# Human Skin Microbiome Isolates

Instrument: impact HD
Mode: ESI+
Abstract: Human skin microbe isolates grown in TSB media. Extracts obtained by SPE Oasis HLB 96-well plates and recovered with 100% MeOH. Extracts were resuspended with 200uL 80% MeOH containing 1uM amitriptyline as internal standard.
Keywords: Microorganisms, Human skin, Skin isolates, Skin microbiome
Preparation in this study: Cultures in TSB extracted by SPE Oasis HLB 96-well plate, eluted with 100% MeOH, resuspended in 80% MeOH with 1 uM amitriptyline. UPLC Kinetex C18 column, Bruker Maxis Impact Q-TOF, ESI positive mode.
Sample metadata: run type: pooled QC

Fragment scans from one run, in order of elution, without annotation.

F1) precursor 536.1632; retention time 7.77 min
mz,intensity
299.049,100
300.049,34
281.037,29
149.020,27
167.032,25
344.966,18
415.030,15
301.047,14
239.078,13
359.020,12
147.040,11
345.966,8
282.038,8
225.026,8
416.033,7
326.954,6
223.045,6
283.032,6
221.067,6
282.266,5
168.032,4
417.027,4
150.021,4
73.011,4
346.964,3
240.080,3
360.019,3
226.027,3
302.049,3
148.042,3
266.983,3
341.006,3
361.017,2
91.026,2
284.996,2
169.028,2

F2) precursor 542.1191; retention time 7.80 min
mz,intensity
542.119,100
301.048,8
300.048,8
302.048,7
299.049,6
283.035,4
167.033,3
151.017,3
282.039,3
73.011,3
418.024,2
149.019,2
256.250,2
347.965,2
303.051,2
311.282,2
419.032,2
285.029,2
281.036,2
168.032,1
169.030,1
284.033,1
241.076,1
345.964,1
420.029,1
540.538,1
240.079,1
361.017,1
346.963,1
223.069,1

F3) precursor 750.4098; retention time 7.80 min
mz,intensity
709.383,100
711.381,65
710.386,46
712.387,21
124.059,7
713.385,3
513.258,3
693.353,2
750.400,2
569.315,2
653.321,2
695.348,1
197.059,1
165.068,1

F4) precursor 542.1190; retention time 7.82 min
mz,intensity
542.119,100
301.045,16
302.048,10
300.047,10
167.032,7
299.048,6
169.027,6
283.037,5
256.246,4
284.278,4
311.280,4
418.029,3
151.017,3
540.525,3
284.036,3
346.961,3
303.044,3
281.035,2
168.033,2
345.968,2
148.045,2
149.021,2
227.021,2
283.250,2
362.013,2
282.038,2
257.256,2
419.024,1
348.969,1
371.155,1
312.284,1
209.011,1
240.082,1

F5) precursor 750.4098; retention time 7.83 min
mz,intensity
709.384,100
711.384,57
710.387,45
712.385,20
713.391,4
750.407,2
124.058,2
693.361,2
694.361,1
80.913,1

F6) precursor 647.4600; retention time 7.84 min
mz,intensity
647.459,100
441.286,19
347.167,14
291.100,10
608.420,7
591.393,5
348.172,5
147.092,5
403.236,5
189.146,5
442.294,4
609.432,3
645.546,3
404.240,3
385.219,3
235.030,2
292.114,2

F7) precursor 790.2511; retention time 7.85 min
mz,intensity
355.060,100
237.063,92
299.049,62
359.021,51
356.061,43
429.082,36
284.996,25
360.021,22
371.092,22
238.061,20
361.015,17
430.080,16
341.008,16
225.027,16
357.058,16
223.046,15
300.048,14
415.026,13
239.074,13
281.037,11
149.019,10
301.049,10
167.034,10
311.089,10
431.079,10
503.104,9
73.011,9
285.996,8
373.086,8
266.984,8
282.035,7
445.115,7
342.013,7
372.093,6
91.025,6
240.074,6

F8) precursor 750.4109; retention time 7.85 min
mz,intensity
709.383,100
711.383,62
710.386,48
712.385,21
693.349,4
713.386,3
711.479,1
750.419,1
696.351,1
653.320,1
695.359,1

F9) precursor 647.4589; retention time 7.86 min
mz,intensity
647.460,100
441.285,18
347.166,17
147.091,11
608.416,10
609.426,8
442.290,7
291.101,6
645.556,4
591.395,4
189.144,4
403.237,4
474.309,3
348.169,3
235.033,3
385.220,3
585.535,2

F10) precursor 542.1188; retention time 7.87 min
mz,intensity
542.120,100
540.530,35
284.280,25
283.249,23
311.282,22
301.045,22
256.244,20
302.052,19
169.033,12
300.045,10

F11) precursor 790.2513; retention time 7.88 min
mz,intensity
355.060,100
237.062,76
299.049,54
359.020,45
356.061,35
371.092,28
429.083,27
284.996,27
357.059,20
223.045,19
360.020,18
238.064,18
300.048,17
281.037,15
225.026,13
361.017,12
167.032,12
372.094,12
301.047,12
149.021,11
341.007,10
239.075,9
445.115,8
266.988,8
415.029,7
430.083,7
285.998,7
358.062,7
286.999,6
73.011,6
503.103,6
373.078,6
431.080,6
297.070,5
342.009,5
446.112,4

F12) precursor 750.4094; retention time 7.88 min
mz,intensity
709.383,100
711.382,51
710.386,44
712.383,19
713.391,4
693.353,2
695.354,2
694.364,1

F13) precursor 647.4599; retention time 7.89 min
mz,intensity
647.460,100
347.167,18
441.287,18
608.423,10
291.102,10
609.423,6
442.290,6
385.223,6
147.089,5
591.393,4
403.234,4
348.176,4
190.145,3
235.035,3
189.142,2
645.563,2
148.097,2
586.450,2
474.310,2
161.109,2
329.157,2
586.531,2

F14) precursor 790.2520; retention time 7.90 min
mz,intensity
355.061,100
237.063,77
299.049,59
359.019,48
356.061,39
284.996,29
429.082,24
371.091,23
357.059,23
223.047,22
238.064,20
300.050,15
225.024,14
360.021,14
281.038,13
361.017,12
149.019,11
430.084,11
372.094,10
239.062,10
341.007,10
167.033,9
445.115,8
73.012,8
415.028,8
431.082,8
373.083,8
282.038,7
301.048,7
285.996,6
266.985,6
311.086,5
297.070,5
303.008,5
446.118,5
91.025,4

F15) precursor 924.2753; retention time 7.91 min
mz,intensity
355.061,100
371.092,44
359.020,42
356.060,39
429.082,35
299.049,32
357.058,21
223.046,20
284.996,16
372.094,15
430.082,14
445.114,13
360.019,12
431.081,11
341.007,10
225.025,10
373.086,9
281.038,9
300.050,9
361.018,8
297.070,8
301.045,7
446.112,6
167.032,6
239.077,6
266.985,5
415.030,5
285.997,4
149.020,4
224.048,3
503.104,3
358.058,3
342.011,3
374.081,3
73.011,3
416.032,3

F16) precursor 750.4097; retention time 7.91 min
mz,intensity
709.382,100
710.386,48
711.381,47
712.387,19
713.387,3
693.354,2
695.353,1
750.414,1

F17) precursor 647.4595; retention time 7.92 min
mz,intensity
647.458,100
347.171,19
441.285,19
291.101,10
147.092,9
591.392,8
608.421,7
385.216,5
442.286,5
386.225,4
585.535,3
403.235,3
161.110,2
609.439,2
292.095,2
592.391,2
189.143,2

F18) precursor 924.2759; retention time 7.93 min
mz,intensity
355.060,100
359.019,39
371.092,34
356.061,34
299.049,33
429.082,30
357.058,19
284.996,18
223.046,17
430.083,13
360.021,13
372.093,12
445.114,10
341.008,9
281.036,9
361.016,8
373.086,8
225.026,7
431.081,7
300.049,7
297.070,7
167.033,6
446.114,5
239.078,5
149.020,5
285.996,4
415.029,4
266.984,4
301.048,4
358.058,4
224.046,4
73.011,3
447.111,3
342.007,3
221.066,3
286.995,3

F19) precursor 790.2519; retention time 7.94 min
mz,intensity
355.061,100
237.063,88
299.049,53
359.019,53
356.062,40
429.084,28
284.996,21
371.092,20
357.057,20
238.064,19
223.045,19
360.020,17
300.051,15
225.025,14
361.017,13
341.008,13
430.085,12
281.037,12
239.064,11
415.030,11
445.117,10
372.091,10
301.049,10
167.033,9
285.997,8
266.985,8
373.082,8
297.069,7
431.083,7
73.011,7
149.021,6
358.062,5
503.103,5
342.009,5
282.038,5
286.997,5

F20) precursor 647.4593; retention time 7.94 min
mz,intensity
647.458,100
347.168,26
441.284,21
608.420,12
147.093,11
291.104,10
609.426,7
235.038,5
348.167,5
385.221,5
442.288,4
403.230,4
591.390,4
645.551,4
161.105,3
189.143,3
645.497,3

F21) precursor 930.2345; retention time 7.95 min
mz,intensity
355.060,100
357.058,84
356.060,67
930.233,50
299.050,39
359.018,36
431.080,34
361.016,32
360.020,30
371.092,30
373.089,27
358.059,25
284.996,25
372.093,24
300.049,23
429.080,22
301.048,22
223.046,22
430.084,21
285.996,15
286.995,15
432.082,14
374.090,13
341.008,13
225.028,12
224.047,11
362.019,10
447.113,10
167.032,9
359.051,9
281.037,9
342.008,8
297.069,8
446.118,8
375.084,7
343.004,6

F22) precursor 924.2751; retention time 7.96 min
mz,intensity
355.060,100
359.019,38
371.092,36
356.061,34
299.049,33
429.083,30
357.058,20
223.045,18
284.996,16
372.093,14
360.020,12
430.083,11
341.007,10
445.114,10
281.038,9
225.026,9
373.084,9
300.050,8
361.017,7
431.080,7
297.070,7
167.032,6
149.020,6
358.059,5
301.047,5
239.078,5
266.984,4
446.114,4
415.030,4
285.996,4
73.012,3
224.045,3
447.109,3
342.008,3
286.993,3
303.008,2

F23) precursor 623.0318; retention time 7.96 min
mz,intensity
540.004,100
623.032,82
477.985,38
558.014,30
475.990,23
393.964,22
455.982,19
413.968,14
415.967,13
331.943,12
541.006,9
351.951,8
289.931,7
291.927,5
287.936,5
353.945,4
457.979,4
391.968,4
352.933,4
269.924,4
125.964,4
290.916,4
311.936,4
329.947,3
333.938,3

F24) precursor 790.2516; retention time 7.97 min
mz,intensity
355.060,100
237.063,78
299.048,51
359.019,50
356.060,35
429.083,28
284.996,26
371.090,24
357.059,22
238.063,19
223.044,16
360.020,16
300.050,14
281.035,14
225.025,12
361.017,12
341.008,11
239.063,11
167.031,10
430.082,10
372.091,9
445.111,9
266.983,9
373.081,9
149.020,8
301.049,7
297.068,7
224.045,6
282.038,6
415.030,5
431.082,5
342.010,5
504.101,5
311.086,5
73.011,4
147.040,4

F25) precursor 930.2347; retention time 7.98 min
mz,intensity
357.059,100
355.061,99
356.060,84
930.231,57
359.020,50
299.050,46
361.017,38
358.059,36
431.080,33
360.019,33
373.088,33
371.091,32
284.996,27
300.050,26
301.047,25
372.092,24
223.045,24
430.083,24
429.082,24
285.996,16
286.995,15
225.027,14
281.037,13
343.004,13
341.008,12
224.047,11
167.032,11
374.089,11
432.080,11
362.016,11
447.113,10
149.020,10
446.113,10
266.984,8
283.036,7
297.069,7

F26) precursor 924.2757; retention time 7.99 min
mz,intensity
355.060,100
371.092,37
359.019,36
356.061,35
299.049,32
429.082,32
357.058,20
223.045,18
284.997,17
372.093,14
430.083,13
445.114,12
360.019,12
373.085,10
300.049,10
341.007,9
281.037,9
225.026,8
361.018,8
297.069,7
431.081,7
167.032,6
301.047,6
446.116,6
149.020,5
239.078,5
266.984,5
415.029,5
224.046,5
285.997,4
73.011,4
358.057,4
447.109,4
342.007,3
503.103,3
286.996,3

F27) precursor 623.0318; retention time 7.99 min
mz,intensity
540.004,100
623.032,88
477.984,41
558.015,33
475.988,24
393.963,24
455.982,20
413.969,19
331.943,14
415.966,14
351.951,10
289.928,9
541.005,9
457.977,7
353.945,6
373.954,5
204.954,5
125.963,5
290.914,5
291.925,5
329.948,4
267.927,4
333.941,4
269.923,4
395.960,4
292.913,4
559.018,4

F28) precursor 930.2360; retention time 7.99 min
mz,intensity
355.060,100
357.059,100
356.061,82
930.232,58
299.050,47
359.019,42
361.017,41
371.093,33
373.089,33
358.059,31
360.019,31
431.080,29
429.082,26
430.083,26
301.047,25
372.093,24
284.996,24
223.046,24
300.050,22
432.082,16
362.018,14
285.997,13
341.008,12
447.111,12
281.038,11
286.995,11
374.088,11
225.026,11
167.032,11
225.042,10
266.985,10
445.114,9
343.004,9
297.070,9
224.046,9
149.020,8

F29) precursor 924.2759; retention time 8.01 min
mz,intensity
355.060,100
359.019,40
356.061,35
371.092,34
299.049,34
429.082,32
357.058,20
284.996,19
223.046,17
430.083,13
372.092,13
360.020,12
445.114,11
341.008,11
281.037,10
300.050,9
373.085,8
225.026,8
431.081,8
297.069,7
361.018,7
301.047,6
167.033,6
149.019,5
446.114,5
266.984,5
239.077,5
358.058,5
415.028,5
224.046,4
285.997,4
73.011,4
447.112,3
286.994,3
342.009,3
343.004,3

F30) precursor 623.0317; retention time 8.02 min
mz,intensity
540.004,100
623.031,88
477.985,41
558.015,34
393.963,25
475.988,24
455.982,23
331.944,15
415.966,15
413.971,14
351.950,10
541.008,10
289.930,9
457.977,7
290.913,5
269.923,5
353.946,4
125.964,4
395.963,4
248.964,4
291.926,4
373.951,4

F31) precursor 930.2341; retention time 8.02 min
mz,intensity
355.060,100
357.058,95
356.061,82
930.232,59
299.050,48
359.019,43
361.017,41
373.089,37
371.092,35
431.081,32
284.996,29
223.045,29
301.047,28
360.019,28
429.083,27
358.059,27
300.050,26
372.092,23
430.083,22
432.081,16
286.994,15
374.087,14
285.996,12
225.027,11
341.006,11
447.112,11
362.017,10
281.037,10
167.033,10
359.054,10
446.115,9
445.114,9
224.046,8
239.078,8
343.004,8
149.020,8

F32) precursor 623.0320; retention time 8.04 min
mz,intensity
540.004,100
623.032,73
477.984,40
558.015,33
393.963,24
475.990,21
455.984,20
413.971,17
415.966,14
331.945,11
351.950,10
541.005,8
289.930,7
457.976,6
373.956,6
478.985,5
353.944,5
333.940,5
287.934,5
269.923,5
395.958,5
290.915,4
291.926,4
352.934,4
349.955,4
329.948,4
311.938,4
125.964,3
411.975,3
309.938,3
204.954,3
391.967,3

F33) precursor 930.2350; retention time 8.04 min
mz,intensity
355.060,100
357.058,91
356.060,71
930.232,65
299.050,43
359.019,43
361.017,39
358.059,33
431.080,30
360.019,30
371.092,28
223.046,28
373.088,28
284.996,26
300.050,25
301.048,25
430.084,24
429.082,24
372.093,18
286.993,15
374.089,14
432.081,14
167.032,13
285.998,13
281.038,12
225.028,11
149.019,11
341.007,10
447.112,10
224.045,10
362.018,10
359.055,9
343.006,9
445.113,8
297.070,8
342.009,8

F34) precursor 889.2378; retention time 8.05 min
mz,intensity
355.059,100
359.017,80
239.078,67
429.081,56
299.049,49
225.024,31
356.060,31
430.080,28
360.019,27
431.078,25
281.038,24
167.032,24
149.019,21
357.056,21
300.046,19
415.028,17
361.016,16
221.065,16
341.009,16
240.078,13
73.010,13
418.983,12
301.049,11
284.995,10
147.041,10
362.017,10
400.975,9
342.017,9
417.030,9
266.984,9
241.077,7
295.086,7
226.027,7
344.967,6
432.075,6
303.001,5

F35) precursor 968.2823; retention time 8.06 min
mz,intensity
355.061,100
429.081,46
359.021,40
356.061,32
299.049,27
371.093,25
430.085,19
239.080,17
357.059,17
284.997,15
360.023,14
223.046,12
149.019,11
431.084,10
415.030,10
281.039,10
372.096,10
225.027,9
341.010,8
300.052,8
445.112,8
361.017,7
373.088,7
221.066,7
167.031,6
432.087,5
358.057,5
297.067,5
295.091,4
73.011,4
240.079,4
418.991,4
301.048,4
374.081,4
282.037,3
446.115,3

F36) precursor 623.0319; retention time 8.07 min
mz,intensity
540.003,100
623.031,88
477.985,38
558.015,35
393.964,23
475.991,22
455.984,18
415.966,14
413.970,14
331.942,13
351.952,9
541.006,9
289.928,8
457.978,8
269.921,6
353.944,5
478.984,5
290.915,5
292.911,4
373.956,4
125.964,4
352.934,4
329.948,4
291.927,4
287.935,4
333.942,4
311.936,4

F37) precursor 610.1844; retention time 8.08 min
mz,intensity
355.059,100
239.078,50
284.996,46
356.060,43
299.048,35
357.060,26
221.066,22
149.019,20
167.032,19
418.988,18
415.031,15
285.998,14
240.080,14
300.049,13
266.984,11
281.036,11
344.966,10
73.011,9
400.978,9
419.992,8
358.055,7
301.048,7
147.040,7
241.076,6
150.022,6
168.032,6
287.001,5
420.982,5
416.027,5
268.977,5
303.010,4
267.981,4
225.025,4
373.068,4
282.037,4
222.068,4

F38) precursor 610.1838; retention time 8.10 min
mz,intensity
355.060,100
284.996,53
239.078,47
356.060,41
299.049,40
221.066,21
357.058,21
167.032,19
149.020,17
281.038,16
418.989,16
285.996,14
300.050,13
266.984,12
240.079,11
73.012,11
415.030,10
400.975,10
301.046,8
344.968,8
419.987,7
286.995,7
147.039,6
222.068,5
303.007,5
241.074,5
358.059,5
225.026,5
168.032,4
373.072,4
401.978,4
416.034,4
267.988,4
345.972,4
282.036,4
420.983,4

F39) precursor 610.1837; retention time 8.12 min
mz,intensity
355.060,100
284.996,47
299.049,46
239.078,45
356.061,40
357.059,20
221.067,20
167.032,20
149.020,18
418.989,17
281.037,15
266.984,14
300.050,13
285.996,12
73.011,11
240.080,11
415.030,11
400.977,10
344.967,8
147.040,8
286.994,8
419.989,7
301.047,7
416.031,5
303.008,5
420.987,5
91.025,5
225.025,4
358.058,4
282.037,4
401.977,4
222.067,4
241.076,4
267.985,4
373.071,3
268.973,3

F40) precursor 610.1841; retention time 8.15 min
mz,intensity
355.060,100
284.996,53
239.078,50
299.049,49
356.061,40
167.032,21
149.020,21
221.066,20
357.059,20
418.988,18
266.984,16
300.049,16
281.037,15
285.996,14
73.011,13
240.079,13
400.977,11
415.030,10
147.041,9
344.966,9
301.047,8
419.989,7
286.994,7
225.025,7
303.008,6
222.067,5
358.058,5
420.987,5
241.076,5
401.977,5
416.031,5
91.025,4
282.038,4
267.986,4
168.033,4
373.071,4
